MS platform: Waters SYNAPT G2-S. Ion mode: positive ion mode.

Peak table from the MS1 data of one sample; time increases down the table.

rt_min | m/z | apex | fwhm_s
22.38 | 185.8907 | 2.5e2 | 31
22.38 | 343.8264 | 1.7e2 | 33
22.38 | 388.8454 | 1.7e2 | 28
22.46 | 318.8503 | 4.5e2 | 71
22.46 | 268.8784 | 3.4e2 | 79
22.46 | 248.8834 | 3.3e2 | 28
22.46 | 312.8390 | 3.0e2 | 77
22.46 | 445.8022 | 2.5e2 | 51
22.46 | 357.8074 | 2.4e2 | 84
22.46 | 454.7866 | 1.8e2 | 64
22.51 | 135.0031 | 7.2e2 | 133
22.51 | 315.8560 | 3.5e2 | 13
22.51 | 389.8183 | 3.3e2 | 64
22.51 | 408.8244 | 3.0e2 | 41
22.51 | 219.8583 | 2.7e2 | 80
22.51 | 316.8647 | 2.6e2 | 48
22.51 | 350.8204 | 2.5e2 | 24
22.51 | 546.7316 | 2.0e2 | 48
22.59 | 290.8561 | 6.1e2 | 23
22.59 | 318.8550 | 5.5e2 | 61
22.59 | 329.8505 | 5.2e2 | 51
22.59 | 331.8445 | 4.8e2 | 41
22.59 | 477.7787 | 3.8e2 | 44
22.59 | 425.7973 | 3.6e2 | 80
22.59 | 348.8867 | 3.5e2 | 35
22.59 | 324.8376 | 3.4e2 | 24
22.59 | 302.8884 | 3.3e2 | 31
22.59 | 418.8767 | 2.9e2 | 92
22.59 | 376.8486 | 2.5e2 | 48
22.59 | 219.8620 | 2.3e2 | 28
22.59 | 403.8109 | 2.3e2 | 84
22.59 | 407.7895 | 2.3e2 | 44
22.59 | 400.8088 | 2.1e2 | 64
22.59 | 464.7764 | 2.1e2 | 41
22.65 | 258.8872 | 6.8e2 | 44
22.65 | 227.8840 | 5.3e2 | 100
22.65 | 186.8996 | 3.7e2 | 61
22.65 | 365.1089 | 3.5e2 | 61
22.65 | 178.9089 | 3.3e2 | 72
22.65 | 412.7991 | 3.2e2 | 72
